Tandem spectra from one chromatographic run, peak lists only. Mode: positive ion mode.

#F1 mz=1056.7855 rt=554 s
537.393,999;
538.397,915;
539.394,518;
540.395,164;
541.396,28;
543.368,18;
543.867,16;
538.165,15;
369.201,14;
544.874,13

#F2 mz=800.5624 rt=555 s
751.357,999;
329.115,787;
230.996,773;
252.974,739;
544.372,712;
331.121,705;
543.363,684;
545.389,684;
162.936,657;
245.011,643

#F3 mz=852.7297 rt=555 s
143.014,999;
537.407,311;
329.211,252;
175.110,237;
115.082,226;
537.371,215;
173.992,196;
103.071,189;
161.026,181;
337.103,181

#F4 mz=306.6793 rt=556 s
116.932,999;
144.938,624;
180.946,624;
127.988,500;
228.978,490;
134.978,446;
162.939,410;
191.936,410;
128.992,401;
137.952,392

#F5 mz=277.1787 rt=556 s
156.891,999;
126.955,756;
110.977,411;
215.132,403;
218.849,386;
244.126,386;
144.959,369;
162.972,361;
210.122,361;
216.991,361

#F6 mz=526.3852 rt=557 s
201.005,999;
219.014,341;
182.996,311;
237.029,311;
369.197,311;
146.997,253;
203.015,232;
220.023,208;
405.220,208;
202.012,163

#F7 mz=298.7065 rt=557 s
126.953,999;
144.964,895;
216.981,680;
162.970,469;
198.974,430;
201.008,392;
128.983,388;
243.167,361;
158.928,357;
234.995,350

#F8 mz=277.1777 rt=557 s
216.980,999;
234.994,656;
144.961,591;
162.973,591;
126.952,576;
110.975,401;
180.993,394;
258.226,372;
140.921,350;
227.082,350

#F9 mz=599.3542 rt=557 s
385.169,999;
216.984,662;
403.179,468;
234.994,455;
386.171,443;
144.961,374;
162.972,339;
198.977,259;
404.180,174;
359.154,163

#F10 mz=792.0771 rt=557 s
534.380,999;
385.167,763;
450.291,727;
534.888,682;
535.395,558;
450.795,531;
451.301,425;
216.986,403;
731.392,400;
451.794,331

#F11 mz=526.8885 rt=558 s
405.217,999;
201.008,976;
387.203,958;
183.999,567;
333.198,538;
219.016,473;
237.027,449;
203.000,443;
182.997,426;
220.013,384

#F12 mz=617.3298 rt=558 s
240.960,999;
403.168,361;
577.338,321;
331.106,305;
385.169,287;
409.141,287;
182.943,237;
422.148,237;
216.985,234;
245.008,231

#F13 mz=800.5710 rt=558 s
542.388,999;
544.374,682;
458.287,668;
543.384,572;
543.874,572;
751.345,517;
749.351,489;
374.193,462;
385.177,400;
279.001,386

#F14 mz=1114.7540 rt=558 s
599.362,999;
600.373,416;
385.172,408;
403.181,224;
601.365,115;
404.183,108;
386.164,97;
618.380,97;
219.171,85;
603.342,74

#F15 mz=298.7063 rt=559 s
144.963,999;
126.950,883;
216.984,810;
234.991,799;
198.975,575;
201.008,361;
162.972,333;
253.002,287;
217.986,280;
176.938,260

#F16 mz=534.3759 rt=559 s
216.984,999;
385.172,914;
144.961,788;
234.993,776;
403.184,460;
198.973,277;
180.979,250;
143.017,219;
198.006,217;
386.169,217

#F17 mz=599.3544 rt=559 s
216.981,999;
385.172,847;
144.963,784;
234.992,747;
403.181,505;
162.975,442;
386.172,342;
225.149,271;
253.004,261;
387.177,227

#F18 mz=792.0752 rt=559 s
534.383,999;
534.890,739;
385.172,575;
234.995,427;
403.186,409;
450.789,409;
282.110,359;
535.386,348;
450.291,330;
599.362,277

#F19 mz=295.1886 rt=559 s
158.929,999;
216.983,887;
144.962,750;
234.989,656;
162.976,549;
126.951,536;
140.922,420;
225.152,330;
161.938,287;
141.022,266

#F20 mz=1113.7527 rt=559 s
599.365,999;
600.367,417;
385.170,387;
403.181,293;
386.168,119;
603.357,106;
601.344,92;
216.983,88;
359.161,86;
601.355,72

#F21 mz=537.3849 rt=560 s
537.391,999;
234.995,315;
216.984,249;
144.962,193;
385.168,177;
198.975,101;
253.008,86;
250.940,83;
403.180,78;
407.178,67

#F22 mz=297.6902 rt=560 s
216.982,999;
158.926,753;
234.994,710;
126.951,629;
144.962,493;
198.972,493;
243.155,463;
180.978,361;
128.983,353;
186.921,323

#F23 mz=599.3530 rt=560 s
216.982,999;
385.168,945;
234.994,849;
403.180,556;
162.974,487;
198.973,398;
144.962,370;
599.361,252;
386.175,241;
404.182,239

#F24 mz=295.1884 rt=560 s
126.953,999;
140.917,979;
162.972,855;
144.963,795;
234.991,706;
198.976,621;
216.985,611;
112.923,572;
158.927,547;
186.925,472

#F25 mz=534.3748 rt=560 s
385.176,999;
234.997,500;
216.983,448;
198.012,399;
403.178,385;
143.022,378;
253.009,347;
198.977,278;
386.169,270;
144.960,264

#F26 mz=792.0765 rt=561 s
385.179,999;
450.293,892;
214.917,792;
534.888,757;
450.793,657;
235.000,635;
534.370,585;
386.169,578;
218.909,528;
216.986,492

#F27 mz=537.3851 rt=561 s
216.983,999;
234.989,838;
214.919,349;
403.174,322;
144.960,301;
362.890,260;
218.983,240;
162.976,226;
385.175,226;
438.794,226

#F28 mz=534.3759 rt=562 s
216.984,999;
403.185,772;
235.997,658;
143.013,634;
214.916,574;
385.169,490;
140.917,371;
416.487,371;
232.929,365;
115.020,329

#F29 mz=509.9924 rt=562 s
214.916,999;
340.138,470;
358.784,421;
343.970,367;
508.316,361;
450.275,331;
84.964,313;
261.170,313;
432.856,313;
447.273,307

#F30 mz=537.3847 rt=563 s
235.002,999;
216.980,914;
144.962,709;
162.973,657;
214.919,641;
238.985,615;
339.771,615;
250.934,589;
282.851,589;
387.163,581

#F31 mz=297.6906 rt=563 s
126.953,999;
140.915,721;
162.973,592;
234.999,530;
170.928,487;
216.982,426;
144.965,413;
148.957,364;
154.923,364;
169.123,364

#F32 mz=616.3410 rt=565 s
240.959,999;
577.322,402;
401.147,381;
409.147,355;
151.908,330;
222.950,309;
415.753,304;
537.385,278;
207.076,273;
556.692,273

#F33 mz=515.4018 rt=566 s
143.016,999;
202.101,692;
467.767,495;
359.818,487;
282.192,470;
319.789,461;
378.215,452;
429.232,452;
479.790,435;
353.271,418

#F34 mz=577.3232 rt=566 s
240.964,999;
337.910,719;
242.942,709;
404.438,677;
476.051,655;
241.082,537;
458.771,526;
124.122,494;
168.931,494;
179.016,473

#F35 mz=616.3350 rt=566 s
240.960,999;
216.987,863;
329.128,815;
577.340,708;
160.056,630;
184.134,611;
385.162,543;
514.262,543;
503.209,534;
241.129,524

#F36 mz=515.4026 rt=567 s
143.015,999;
284.181,860;
440.793,601;
166.169,537;
152.055,527;
362.076,490;
455.256,472;
50.961,462;
329.322,462;
185.121,453

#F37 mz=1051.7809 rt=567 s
537.393,999;
538.397,384;
539.384,172;
215.924,105;
132.014,102;
370.322,87;
538.023,87;
195.115,80;
860.574,80;
235.891,78

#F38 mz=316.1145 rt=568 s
216.985,999;
144.962,568;
234.993,405;
79.010,379;
162.976,359;
228.052,333;
265.835,333;
148.966,327;
198.970,327;
192.886,320

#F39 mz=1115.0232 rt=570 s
194.034,999;
196.033,600;
197.031,222;
160.815,171;
517.267,157;
869.994,139;
123.936,136;
152.896,136;
472.851,136;
885.680,136

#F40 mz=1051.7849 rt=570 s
537.394,999;
538.403,662;
537.336,350;
540.392,325;
534.350,319;
129.053,300;
843.435,300;
821.578,281;
212.968,275;
796.207,275

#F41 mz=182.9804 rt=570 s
97.969,999;
151.002,269;
128.940,258;
168.068,252;
128.963,247;
136.942,242;
174.991,236;
111.945,215;
130.955,210;
124.917,204

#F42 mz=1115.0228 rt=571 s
194.034,999;
196.032,288;
195.036,130;
166.881,93;
111.056,75;
187.989,70;
112.903,69;
183.138,65;
641.725,63;
887.696,63

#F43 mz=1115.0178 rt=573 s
194.037,999;
196.035,711;
176.025,238;
204.016,171;
144.848,157;
888.651,129;
60.039,123;
148.050,118;
72.917,112;
178.025,112

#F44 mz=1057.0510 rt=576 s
943.982,999;
922.109,413;
539.405,396;
136.081,353;
901.878,327;
931.380,327;
226.941,293;
660.532,293;
908.435,293;
678.122,284

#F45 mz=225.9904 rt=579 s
97.967,999;
100.930,856;
163.937,724;
174.984,571;
179.993,571;
92.950,550;
170.929,500;
105.938,479;
103.954,469;
98.075,449

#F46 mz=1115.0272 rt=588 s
194.035,999;
196.032,510;
524.951,269;
565.943,224;
192.022,208;
1012.052,208;
660.230,179;
1043.477,175;
193.121,167;
150.015,163

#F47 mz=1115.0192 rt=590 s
194.036,999;
196.032,889;
192.014,188;
193.121,184;
174.016,179;
803.238,175;
922.031,167;
954.391,167;
167.014,159;
66.919,155

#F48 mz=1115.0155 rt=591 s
194.033,999;
196.032,570;
159.990,210;
978.777,210;
977.395,199;
220.987,176;
198.112,172;
794.147,168;
129.989,165;
195.031,161

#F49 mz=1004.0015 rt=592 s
944.006,999;
632.777,477;
943.970,441;
241.054,423;
943.587,396;
798.461,369;
437.186,351;
657.609,351;
922.007,342;
945.997,342

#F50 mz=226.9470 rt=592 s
120.953,999;
112.952,554;
183.133,554;
196.921,554;
185.929,543;
128.929,532;
167.921,521;
184.964,521;
163.939,478;
212.910,467

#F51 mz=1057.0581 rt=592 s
136.073,999;
943.993,960;
783.638,562;
945.070,534;
139.046,514;
114.095,504;
856.666,504;
385.184,485;
865.778,446;
512.850,407

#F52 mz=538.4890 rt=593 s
168.970,999;
386.472,999;
442.498,981;
395.483,908;
160.863,890;
472.760,890;
454.963,872;
341.225,836;
451.496,836;
454.916,836

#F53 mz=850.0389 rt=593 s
808.000,999;
592.450,500;
732.531,456;
638.678,403;
431.168,394;
656.981,359;
359.958,342;
451.941,342;
563.977,342;
450.017,333

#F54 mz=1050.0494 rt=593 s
129.051,999;
725.030,390;
809.993,390;
833.097,380;
519.715,370;
910.001,360;
1007.220,350;
880.948,340;
954.249,330;
709.688,320

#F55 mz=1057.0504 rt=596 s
943.970,999;
944.012,968;
136.068,896;
550.631,598;
536.298,525;
257.893,453;
943.993,433;
1032.921,402;
764.979,371;
959.908,371

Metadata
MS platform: maXis
Preparation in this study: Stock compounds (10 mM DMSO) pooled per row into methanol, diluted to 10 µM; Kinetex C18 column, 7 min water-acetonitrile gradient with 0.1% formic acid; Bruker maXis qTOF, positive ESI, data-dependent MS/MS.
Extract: methanol
Run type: standard
Dose: 10 µM
Data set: NIH Pharmacologically Active Library
